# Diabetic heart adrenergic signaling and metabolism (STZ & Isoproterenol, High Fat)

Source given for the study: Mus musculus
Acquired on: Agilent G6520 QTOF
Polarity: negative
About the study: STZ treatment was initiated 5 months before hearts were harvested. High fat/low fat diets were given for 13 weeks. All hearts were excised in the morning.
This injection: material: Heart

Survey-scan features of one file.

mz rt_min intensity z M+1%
515.259 31.28 6.5e2 - -
389.283 31.29 9.8e2 - -
345.067 31.29 8.1e2 - -
284.250 31.31 7.8e2 - -
265.009 31.31 6.8e2 - -
422.208 31.33 1.2e3 - -
380.954 31.33 7.9e2 - -
274.036 31.34 9.8e2 - -
339.016 31.34 7.5e2 - -
407.137 31.34 7.2e2 - -
466.106 31.34 7.1e2 - -
241.205 31.34 6.7e2 - -
214.900 31.36 1.2e3 - -
407.140 31.36 8.7e2 - -
318.130 31.36 8.2e2 - -
180.978 31.36 7.5e2 - -
364.869 31.38 7.1e2 - -
330.900 31.39 1.2e3 - -
212.068 31.39 7.8e2 - -
302.911 31.39 6.6e2 - -
193.040 31.41 8.3e2 - -
461.259 31.41 7.0e2 - -
241.202 31.41 6.7e2 - -
600.216 31.42 7.1e2 - -
326.014 31.42 6.5e2 - -
345.073 31.47 7.9e2 - -
291.086 31.47 7.8e2 - -
433.268 31.47 7.0e2 - -
327.012 31.49 8.9e2 - -
487.258 31.49 8.6e2 - -
361.169 31.49 7.2e2 - -
290.045 31.49 7.0e2 - -
161.831 31.52 9.2e2 - -
265.009 31.52 7.6e2 - -
339.017 31.52 6.4e2 - -
938.955 31.54 1.0e3 - -
314.888 31.54 8.9e2 - -
327.008 31.56 1.1e3 - -
287.897 31.56 9.9e2 - -
260.903 31.56 9.6e2 - -
515.250 31.56 6.5e2 - -
325.166 31.59 6.8e2 - -
636.176 31.61 6.9e2 - -
141.003 31.62 8.0e2 - -
358.860 31.62 6.4e2 - -
314.891 31.64 9.2e2 - -
447.251 31.64 7.0e2 - -
192.057 31.66 1.1e3 - -
444.111 31.66 8.0e2 - -
265.131 31.67 1.2e3 - -
407.136 31.67 7.6e2 - -
339.013 31.67 7.5e2 - -
180.977 31.67 7.0e2 - -
984.957 31.69 8.4e2 - -
600.210 31.69 7.1e2 - -
330.959 31.71 8.9e2 - -
396.841 31.72 7.4e2 - -
335.883 31.72 7.2e2 - -
253.004 31.72 7.2e2 - -
380.958 31.74 8.4e2 - -
276.915 31.74 8.1e2 - -
337.883 31.74 6.3e2 - -
174.943 31.81 1.1e3 - -
259.906 31.81 1.1e3 - -
329.267 31.81 9.5e2 - -
291.080 31.81 7.0e2 - -
274.040 31.82 8.6e2 - -
318.865 31.82 7.7e2 - -
230.972 31.82 7.0e2 - -
156.939 31.82 6.3e2 - -
603.932 31.84 7.8e2 - -
332.898 31.84 7.3e2 - -
433.263 31.84 6.4e2 - -
230.903 31.86 9.6e2 - -
287.895 31.86 7.5e2 - -
314.888 31.87 8.8e2 - -
337.877 31.87 8.0e2 - -
444.107 31.87 6.4e2 - -
265.129 31.89 9.2e2 - -
407.132 31.89 7.3e2 - -
1009.969 31.89 6.4e2 - -
286.086 31.89 6.3e2 - -
380.952 31.91 6.7e2 - -
227.187 31.94 8.9e2 - -
335.886 31.94 6.7e2 - -
445.193 31.94 6.5e2 - -
188.927 31.96 9.5e2 - -
330.903 31.97 1.2e3 - -
292.874 31.97 9.7e2 - -
155.938 31.97 9.2e2 - -
197.797 31.97 8.0e2 - -
280.969 31.97 7.3e2 - -
361.168 31.97 7.1e2 - -
174.047 31.99 1.2e3 - -
325.164 31.99 6.3e2 - -
396.841 32.01 7.4e2 - -
274.865 32.02 8.1e2 - -
256.220 32.02 7.4e2 - -
965.960 32.02 6.6e2 - -
180.977 32.02 6.4e2 - -
345.074 32.04 7.6e2 - -
389.288 32.07 1.1e3 - -
433.267 32.07 8.0e2 - -
260.907 32.07 7.7e2 - -
380.957 32.07 7.4e2 - -
337.881 32.07 6.5e2 - -
120.029 32.09 8.8e2 - -
396.836 32.12 7.2e2 - -
330.899 32.14 1.0e3 - -
444.109 32.14 8.3e2 - -
338.868 32.14 6.5e2 - -
327.011 32.15 1.1e3 - -
197.795 32.15 6.9e2 - -
430.954 32.19 9.2e2 - -
356.972 32.19 7.3e2 - -
407.136 32.19 7.0e2 - -
1121.961 32.20 7.0e2 - -
380.883 32.22 6.8e2 - -
120.026 32.22 6.3e2 - -
234.984 32.24 9.1e2 - -
176.968 32.24 7.7e2 - -
280.967 32.27 7.3e2 - -
261.040 32.27 7.1e2 - -
302.911 32.27 7.0e2 - -
212.068 32.29 9.0e2 - -
156.939 32.29 8.7e2 - -
318.862 32.29 7.6e2 - -
259.908 32.30 1.1e3 - -
260.903 32.30 1.1e3 - -
1023.319 32.30 7.6e2 1 91
253.006 32.30 7.0e2 - -
195.796 32.30 6.9e2 - -
265.010 32.32 8.8e2 - -
292.871 32.34 7.1e2 - -
329.270 32.35 1.2e3 - -
316.864 32.35 1.0e3 - -
276.916 32.35 7.0e2 - -
407.250 32.35 6.9e2 - -
202.042 32.39 7.1e2 - -
335.889 32.39 6.3e2 - -
265.132 32.40 1.1e3 - -
195.799 32.40 6.7e2 - -
358.861 32.42 6.9e2 - -
345.071 32.44 9.5e2 - -
280.966 32.44 7.8e2 - -
193.044 32.44 7.5e2 - -
380.953 32.45 8.0e2 - -
339.015 32.45 6.7e2 - -
265.008 32.47 8.3e2 - -
318.133 32.47 7.3e2 - -
291.082 32.54 8.1e2 - -
287.895 32.55 6.6e2 - -
345.067 32.59 1.0e3 - -
325.167 32.60 7.2e2 - -
265.013 32.62 6.4e2 - -
174.940 32.67 9.6e2 - -
407.138 32.69 7.4e2 - -
259.905 32.70 1.1e3 - -
1121.974 32.70 9.1e2 - -
519.086 32.72 9.7e2 1 41
335.883 32.73 7.3e2 - -
600.207 32.73 7.2e2 - -
330.902 32.75 1.2e3 - -
134.960 32.75 7.0e2 - -
316.864 32.77 1.0e3 - -
345.074 32.77 9.1e2 - -
212.066 32.77 8.5e2 - -
332.253 32.78 1.1e3 - -
230.902 32.78 9.1e2 - -
380.878 32.78 6.7e2 - -
637.179 32.80 9.9e2 - -
693.939 32.80 6.5e2 - -
120.027 32.83 8.3e2 - -
407.135 32.83 7.7e2 - -
444.110 32.87 8.1e2 - -
432.244 32.87 6.8e2 - -
291.082 32.87 6.6e2 - -
380.958 32.88 7.6e2 - -
466.108 32.88 6.6e2 - -
636.183 32.90 8.5e2 - -
234.982 32.93 8.2e2 - -
197.792 32.93 7.6e2 - -
965.959 32.93 7.4e2 - -
234.911 32.95 9.9e2 - -
327.006 32.95 8.3e2 - -
202.041 32.97 1.0e3 - -
134.963 32.97 7.8e2 - -
287.895 32.97 7.5e2 - -
345.069 32.98 1.0e3 - -
176.969 32.98 7.3e2 - -
176.887 33.00 1.2e3 - -
132.859 33.03 1.0e3 - -
318.866 33.03 8.1e2 - -
332.895 33.05 6.8e2 - -
273.867 33.07 8.0e2 - -
130.982 33.07 6.7e2 - -
195.799 33.08 6.9e2 - -
174.943 33.10 9.3e2 - -
134.962 33.10 6.8e2 - -
339.016 33.10 6.4e2 - -
